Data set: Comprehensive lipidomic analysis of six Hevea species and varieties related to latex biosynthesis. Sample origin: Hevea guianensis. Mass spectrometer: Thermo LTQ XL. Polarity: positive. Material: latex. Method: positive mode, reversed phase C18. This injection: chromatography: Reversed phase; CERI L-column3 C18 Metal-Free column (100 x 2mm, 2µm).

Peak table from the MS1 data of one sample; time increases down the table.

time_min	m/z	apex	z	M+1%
13.04	582.6	5.0e3	-	-
13.10	639.2	3.0e3	-	-
13.14	865.2	4.6e3	-	-
13.14	688.4	2.7e3	-	-
13.14	687.2	2.7e3	-	-
13.17	359.0	4.9e3	-	-
13.17	737.2	3.8e3	-	-
13.17	209.1	3.0e3	-	-
13.20	597.3	1.9e3	-	-
13.23	865.2	3.4e3	-	-
13.24	716.5	5.8e3	-	-
13.24	693.5	5.4e3	-	-
13.24	1146.6	2.8e3	-	-
13.27	700.4	4.2e3	-	-
13.28	503.1	5.4e3	-	-
13.28	463.3	3.2e3	-	-
13.28	356.1	2.1e3	-	-
13.30	688.5	2.6e3	-	-
13.31	699.4	8.0e3	-	-
13.31	209.1	4.8e3	-	-
13.31	716.5	3.9e3	-	-
13.31	744.4	3.8e3	-	-
13.32	341.1	6.0e3	-	-
13.32	560.6	3.5e3	-	-
13.34	519.2	3.1e3	-	-
13.35	299.1	5.7e3	-	-
13.36	532.4	3.2e3	-	-
13.36	414.2	2.6e3	-	-
13.38	737.2	4.2e3	-	-
13.38	249.1	2.5e3	-	-
13.39	209.1	6.7e3	-	-
13.39	223.1	5.9e3	-	-
13.39	687.2	3.4e3	-	-
13.41	1106.7	3.4e3	-	-
13.41	331.2	2.5e3	-	-
13.54	751.6	7.5e3	-	-
13.55	209.1	7.7e3	-	-
13.59	231.2	7.3e3	-	-
13.60	698.2	5.6e3	-	-
13.60	823.6	4.3e3	-	-
13.61	638.4	6.0e3	1	47
13.61	395.4	2.5e3	-	-
13.63	341.1	5.4e3	-	-
13.63	393.3	5.0e3	-	-
13.63	415.1	3.4e3	-	-
13.63	301.1	1.7e3	-	-
13.66	297.1	4.4e3	-	-
13.67	519.2	3.3e3	-	-
13.68	745.3	3.5e3	-	-
13.70	359.0	5.9e3	-	-
13.70	219.2	3.6e3	-	-
13.70	401.1	3.5e3	-	-
13.70	487.3	2.8e3	-	-
13.73	739.5	8.9e3	1	40
13.73	792.2	2.2e3	-	-
13.76	223.1	6.9e3	-	-
13.81	371.1	8.4e3	-	-
13.81	700.5	3.0e3	-	-
13.81	489.1	1.8e3	-	-
13.87	547.5	3.7e3	-	-
13.87	807.2	2.2e3	-	-
13.90	802.5	5.9e3	1	50
13.90	562.6	2.4e3	-	-
13.91	223.1	6.5e3	-	-
13.91	281.1	4.1e3	-	-
13.93	762.4	4.0e3	-	-
13.94	413.3	3.9e3	-	-
13.96	716.2	8.6e3	-	-
13.96	780.5	5.4e3	1	46
13.96	356.1	2.7e3	-	-
13.97	504.2	2.2e3	-	-
13.97	1163.7	2.0e3	-	-
14.00	902.7	3.3e3	-	-
14.00	313.3	2.6e3	-	-
14.03	1146.6	3.3e3	-	-
14.07	221.1	5.0e3	-	-
14.10	395.4	2.9e3	-	-
14.11	616.5	3.5e3	-	-
14.11	519.2	3.2e3	-	-
14.11	883.2	2.4e3	-	-
14.20	341.1	6.2e3	-	-
14.20	225.1	3.2e3	-	-
14.22	299.1	5.8e3	-	-
14.23	761.5	6.4e3	1	71
14.32	338.3	8.0e3	-	-
14.39	663.5	6.1e3	-	-
14.59	327.2	4.5e3	-	-
14.59	519.2	2.2e3	-	-
14.59	791.4	2.1e3	-	-
14.59	356.1	1.9e3	-	-
14.62	313.3	3.0e3	-	-
14.69	816.6	1.9e3	-	-
14.72	219.2	2.6e3	-	-
14.79	554.4	6.6e3	-	-
14.86	223.0	4.9e3	-	-
14.93	368.4	7.9e3	-	-
14.93	1129.9	5.5e3	-	-
14.93	315.3	3.3e3	-	-
14.93	883.3	2.5e3	-	-
14.93	678.5	1.8e3	-	-
